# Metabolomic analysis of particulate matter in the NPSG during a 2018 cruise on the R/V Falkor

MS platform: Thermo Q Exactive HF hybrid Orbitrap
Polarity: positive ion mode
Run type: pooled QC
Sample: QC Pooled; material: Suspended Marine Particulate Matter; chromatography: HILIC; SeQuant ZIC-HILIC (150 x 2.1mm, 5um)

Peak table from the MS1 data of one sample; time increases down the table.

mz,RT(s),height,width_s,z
87.056,761,4.7e4,15,-
227.212,761,4.3e4,24,-
84.045,762,4.4e4,11,-
192.102,762,4.0e4,19,-
434.239,762,3.9e4,19,-
108.081,762,4.5e4,22,-
261.134,762,3.9e4,5,-
149.060,763,5.7e4,129,-
315.180,763,5.1e4,57,-
190.957,763,4.3e4,25,-
279.159,763,3.9e4,6,-
83.038,764,7.4e4,47,-
143.070,764,5.6e4,48,-
366.213,764,5.4e4,75,-
287.149,764,4.2e4,19,-
154.948,764,4.2e4,12,-
106.038,764,4.0e4,15,-
152.082,764,4.0e4,10,-
249.185,764,3.8e4,10,-
105.954,764,3.8e4,9,-
143.107,764,3.7e4,4,-
334.223,765,8.3e4,195,-
153.033,765,7.6e4,122,-
98.995,765,5.1e4,70,-
83.050,765,5.0e4,55,-
246.134,765,4.7e4,142,-
141.001,765,4.3e4,26,-
360.202,766,4.8e4,21,-
274.201,766,4.4e4,72,-
260.186,766,3.9e4,7,-
253.180,768,4.6e4,14,-
214.144,768,3.8e4,14,-
180.045,769,2.4e5,200,-
233.915,769,8.7e4,362,-
157.029,769,6.8e4,121,-
418.244,769,5.2e4,5,-
152.047,769,4.8e4,9,-
284.988,769,4.7e4,20,-
232.191,769,4.1e4,5,-
225.149,769,4.1e4,7,-
203.092,769,4.0e4,14,-
223.021,769,3.9e4,20,-
140.021,770,1.0e5,123,-
222.953,770,4.2e4,10,-
113.097,772,4.7e4,25,-
96.045,772,3.9e4,10,-
126.035,772,3.7e4,4,-
222.149,773,3.9e4,8,-
120.033,773,3.8e4,5,-
140.997,773,3.7e4,20,-
282.970,775,1.1e5,5,-
196.133,775,4.8e4,15,-
127.076,776,2.0e5,523,-
229.144,776,1.3e5,125,-
349.968,776,8.0e4,8,-
243.978,776,7.5e4,8,-
201.963,776,6.7e4,4,-
165.091,777,1.5e5,437,-
124.084,777,1.3e5,404,-
213.112,777,1.2e5,173,-
244.975,777,9.0e4,11,-
167.071,777,8.9e4,28,-
350.964,777,8.7e4,5,-
304.978,777,8.7e4,18,-
151.075,777,7.5e4,343,-
327.994,777,7.1e4,5,-
177.128,777,6.9e4,277,-
148.061,777,5.5e4,21,-
199.133,777,5.3e4,47,-
286.967,777,5.3e4,5,-
185.154,777,4.8e4,51,-
232.119,777,4.1e4,27,-
369.051,778,9.0e4,20,-
169.122,778,8.6e4,457,-
163.076,778,6.8e4,218,-
177.091,778,6.0e4,176,-
259.118,778,4.2e4,8,-
91.055,779,2.1e5,523,-
157.086,779,1.4e5,462,-
130.159,779,9.7e4,15,-
197.992,779,8.8e4,51,-
182.045,779,6.9e4,58,-
147.117,779,6.0e4,30,-
196.097,779,4.2e4,9,-
199.097,780,1.7e5,296,-
194.085,780,1.2e5,64,-
255.159,780,1.1e5,118,-
105.070,780,9.9e4,486,-
178.123,780,5.9e4,41,-
239.164,780,5.7e4,107,-
284.295,780,5.5e4,6,-
364.962,780,5.3e4,6,-
261.133,780,4.5e4,11,-
95.049,781,8.2e4,54,-
205.994,781,5.5e4,12,-
209.048,781,5.3e4,20,-
404.987,781,4.8e4,7,-
178.997,782,9.2e4,42,-
149.117,782,6.9e4,243,-
112.084,782,5.7e4,134,-
184.074,782,5.0e4,11,-
115.557,782,6.4e4,4,-
599.955,783,7.1e4,7,-
206.991,783,7.0e4,53,-
341.196,783,5.2e4,154,-
381.971,783,5.0e4,5,-
103.051,784,2.1e5,31,-
449.900,784,1.0e5,30,-
154.086,784,1.0e5,288,-
165.128,784,5.1e4,164,-
73.532,785,2.5e5,54,-
765.495,786,2.4e5,12,-
483.899,786,1.6e5,25,-
135.032,786,1.6e5,24,-
134.027,786,1.4e5,25,-
295.987,786,1.4e5,25,-
498.862,786,1.3e5,28,-
535.507,786,1.3e5,14,1
364.014,786,1.2e5,19,-
260.150,786,1.2e5,278,-
354.924,786,1.1e5,26,-
584.814,786,8.3e4,27,-
798.824,786,8.1e4,19,-
563.893,786,7.8e4,18,-
537.893,786,7.3e4,13,-
759.452,786,7.1e4,9,1
596.997,786,6.5e4,6,-
577.974,786,5.7e4,11,-
251.128,786,5.4e4,23,-
209.154,786,4.7e4,44,-
711.892,787,3.0e5,23,-
699.908,787,2.7e5,22,-
575.977,787,2.4e5,15,-
460.983,787,2.2e5,18,-
584.913,787,2.0e5,22,-
609.863,787,1.9e5,30,1
232.991,787,1.9e5,20,-
497.866,787,1.5e5,24,-
880.489,787,1.5e5,8,-
134.025,787,1.4e5,26,-
250.026,787,1.3e5,21,-
535.896,787,1.3e5,24,-
598.893,787,1.3e5,20,-
345.989,787,1.1e5,17,-
713.888,787,1.0e5,21,-
625.840,787,9.9e4,28,-
551.873,787,9.6e4,25,-
379.938,787,8.2e4,55,-
512.897,787,6.9e4,31,-
765.994,787,5.6e4,6,-
311.186,787,5.6e4,11,-
137.060,787,5.3e4,12,-
224.128,787,4.9e4,5,-
510.847,788,2.0e5,31,-
450.896,788,1.8e5,27,-
249.020,788,1.6e5,22,-
368.905,788,1.5e5,28,-
209.117,788,1.1e5,382,-
626.890,788,7.4e4,19,-
512.844,788,6.8e4,23,-
512.879,788,6.3e4,19,-
875.445,788,6.3e4,11,-
335.964,788,6.3e4,6,-
690.971,788,5.8e4,6,-
680.884,788,5.7e4,8,-
227.315,788,5.5e4,14,-
220.024,789,1.5e5,44,-
270.975,789,1.1e5,26,-
310.953,789,1.1e5,21,-
280.958,789,9.6e4,35,-
91.543,789,9.3e4,45,-
374.932,789,9.3e4,27,-
244.155,789,7.9e4,311,-
269.926,789,7.7e4,24,-
816.950,789,6.6e4,12,-
424.895,789,6.5e4,34,-
177.054,789,6.2e4,24,-
235.938,789,6.0e4,14,-
511.896,790,2.7e5,30,-
421.902,790,2.7e5,44,-
766.493,790,2.3e5,12,-
650.501,790,2.2e5,14,1
583.916,790,1.8e5,26,-
395.950,790,1.7e5,28,-
683.830,790,1.3e5,28,-
881.487,790,1.2e5,9,-
678.887,790,1.2e5,18,-
195.959,790,1.0e5,55,-
464.877,790,9.9e4,30,-
685.828,790,8.3e4,27,-
95.546,790,8.0e4,60,-
364.962,790,6.8e4,43,-
353.056,790,6.4e4,11,-
299.149,790,5.6e4,52,-
172.133,790,5.5e4,7,-
133.101,790,5.5e4,5,-
161.971,790,3.2e5,57,-
296.972,790,2.4e5,31,-
461.928,790,1.4e5,33,1
814.902,790,1.3e5,17,-
513.893,790,1.3e5,31,-
570.834,790,9.5e4,19,-
826.886,790,9.2e4,25,-
104.082,790,7.3e4,113,-
220.971,790,6.5e4,50,-
253.949,790,4.5e4,9,-
251.916,792,8.2e4,14,-
655.832,792,4.7e4,6,-
568.836,792,1.6e5,30,-
241.004,792,1.4e5,42,-
279.961,792,9.8e4,19,-
99.532,792,8.6e4,22,-
110.060,792,8.1e4,378,-
283.154,792,7.9e4,65,-
223.133,792,7.9e4,84,-
278.969,792,7.8e4,19,-
699.808,792,7.6e4,24,-
261.997,792,6.6e4,45,-
150.091,792,6.4e4,162,-
294.938,793,1.4e5,30,-
145.986,793,1.2e5,533,-
254.962,793,1.2e5,31,-
195.102,793,1.0e5,353,-
267.159,793,9.2e4,101,-
135.081,793,8.4e4,396,-
83.536,793,8.3e4,45,-
83.038,793,7.2e4,14,-
90.526,793,7.1e4,31,-
191.107,793,6.1e4,34,-
369.051,793,5.4e4,4,-
236.985,794,3.0e5,48,-
111.040,794,2.2e5,32,-
246.028,794,1.6e5,39,-
261.005,794,8.2e4,52,-
264.014,794,6.2e4,43,-
228.131,794,5.5e4,20,-
205.998,794,5.4e4,10,-
229.107,794,5.1e4,6,-
712.953,795,2.7e5,21,-
355.887,795,2.1e5,6,-
815.860,795,2.0e5,30,-
587.872,795,1.6e5,20,-
499.824,795,1.4e5,20,-
827.947,795,1.3e5,20,-
516.851,795,1.2e5,28,-
486.859,795,1.2e5,11,-
817.855,795,1.2e5,24,-
254.973,795,1.1e5,28,-
297.898,795,1.0e5,28,-
139.979,795,9.9e4,33,-
371.865,795,9.5e4,8,-
436.879,795,9.2e4,45,-
599.956,795,8.4e4,13,-
484.961,795,7.9e4,6,-
341.196,795,6.1e4,8,-
157.029,795,5.9e4,13,-
113.096,795,5.0e4,4,-
183.138,796,6.1e4,4,-
197.154,797,8.0e4,438,-
179.010,799,3.1e5,23,-
292.014,799,3.1e5,61,-
373.898,799,1.4e5,21,-
120.957,799,1.2e5,24,-
262.034,799,1.1e5,40,-
283.283,799,8.7e4,81,-
85.065,799,6.3e4,9,-
251.985,800,1.2e5,56,-
365.958,800,7.1e4,56,-
163.076,800,5.5e4,214,-
191.107,800,5.3e4,13,-
404.987,800,5.3e4,25,-
219.978,800,4.8e4,25,-
279.961,800,8.8e4,17,-
223.097,800,6.0e4,103,-
156.102,800,5.2e4,10,-
162.972,800,4.3e4,24,-
213.149,802,1.0e5,279,-
247.025,802,9.0e4,48,-
210.160,802,7.0e4,111,-
273.133,802,5.1e4,6,-
239.164,802,4.8e4,10,-
95.049,802,7.5e4,15,-
245.139,802,7.2e4,42,-
165.064,802,6.3e4,13,-
183.138,802,5.7e4,11,-
172.133,802,5.6e4,10,-
225.149,802,5.3e4,8,-
210.113,802,5.2e4,17,-
205.994,802,5.1e4,10,-
271.154,803,8.1e4,375,-
153.128,803,4.8e4,41,-
385.935,804,1.3e5,58,-
205.001,804,9.6e4,53,-
400.912,804,6.2e4,33,-
142.123,804,5.7e4,8,-
258.134,804,5.3e4,7,-
147.984,804,5.2e4,254,-
363.961,805,2.0e5,56,-
266.006,805,6.9e4,64,-
133.101,805,6.5e4,105,-
266.223,805,5.5e4,10,-
311.186,805,5.5e4,59,-
381.971,805,5.0e4,5,-
339.345,806,2.3e5,117,-
184.181,806,6.3e4,158,-
313.165,806,4.5e4,7,-
386.931,807,1.5e5,55,-
241.144,807,1.3e5,259,-
119.086,807,1.1e5,427,-
186.113,807,9.4e4,319,-
163.968,807,6.1e4,14,-
257.933,808,2.0e5,4,-
299.931,808,1.6e5,34,-
475.837,808,1.2e5,7,-
310.310,808,5.5e4,37,-
371.865,808,5.3e4,5,-
98.069,808,5.1e4,148,-
225.112,809,1.3e5,316,-
173.081,810,5.5e4,285,-
197.117,810,1.5e5,510,-
177.948,810,1.4e5,53,-
243.123,810,1.3e5,206,-
163.112,810,6.6e4,261,-
229.107,810,6.2e4,41,-
148.061,810,6.2e4,33,-
177.091,810,5.6e4,87,-
143.070,810,5.1e4,102,-
198.149,810,5.0e4,7,-
175.112,810,4.8e4,13,-
209.048,810,4.6e4,31,-
225.207,810,4.4e4,5,-
112.084,810,4.2e4,8,-
179.981,811,2.7e5,53,-
276.196,811,1.9e5,466,-
125.060,811,1.8e5,492,-
139.112,811,1.5e5,511,-
213.099,811,1.3e5,63,-
95.049,811,6.9e4,16,-
199.133,811,6.4e4,25,-
156.102,811,6.2e4,194,-
89.072,811,6.1e4,384,-
256.264,811,5.6e4,25,-
165.128,811,4.8e4,20,-
75.100,811,4.3e4,22,-
196.133,811,3.7e4,6,-
285.170,812,8.7e4,135,-
239.164,812,4.9e4,17,-
101.071,812,4.7e4,11,-
81.071,813,8.4e4,457,-
218.139,813,7.1e4,287,-
341.196,813,5.8e4,143,-
273.133,813,5.7e4,116,-
225.149,814,5.0e4,20,-
95.050,815,8.4e4,17,-
251.128,815,7.2e4,28,-
102.128,815,4.6e4,14,-
122.072,815,4.4e4,9,-
155.070,816,1.4e5,473,-
107.086,816,1.3e5,505,-
260.988,816,1.1e5,52,-
340.945,816,1.0e5,57,-
253.144,816,9.9e4,85,-
167.071,816,9.2e4,34,-
161.096,816,5.7e4,388,-
228.131,816,5.5e4,41,-
85.065,816,5.1e4,9,-
83.050,816,4.4e4,8,-
181.122,817,1.9e5,507,-
239.139,817,1.8e5,378,-
217.107,817,9.7e4,62,-
269.139,817,8.0e4,70,-
322.935,817,7.3e4,54,-
259.118,817,5.1e4,15,-
249.185,817,4.3e4,10,-
258.134,819,6.1e4,76,-
242.990,819,5.7e4,6,-
246.134,819,5.3e4,7,-
226.108,819,4.0e4,6,-
141.007,820,1.5e5,99,-
195.138,820,1.4e5,427,-
239.128,820,1.0e5,277,-
129.091,820,7.9e4,327,-
98.061,820,7.1e4,167,-
211.097,820,7.0e4,214,-
226.180,820,6.9e4,98,-
127.112,820,4.9e4,55,-
207.102,820,4.5e4,5,-
109.102,820,3.3e5,604,-
348.968,820,2.6e5,44,-
99.045,820,2.5e5,524,-
147.117,820,5.4e4,86,-
228.123,820,5.3e4,154,-
225.208,820,4.6e4,6,-
96.045,820,4.2e4,15,-
173.117,820,4.1e4,11,-
315.181,820,4.0e4,7,-
165.114,820,4.0e4,23,-
165.064,821,7.0e4,14,-
292.139,821,5.9e4,27,-
406.244,821,4.4e4,19,-
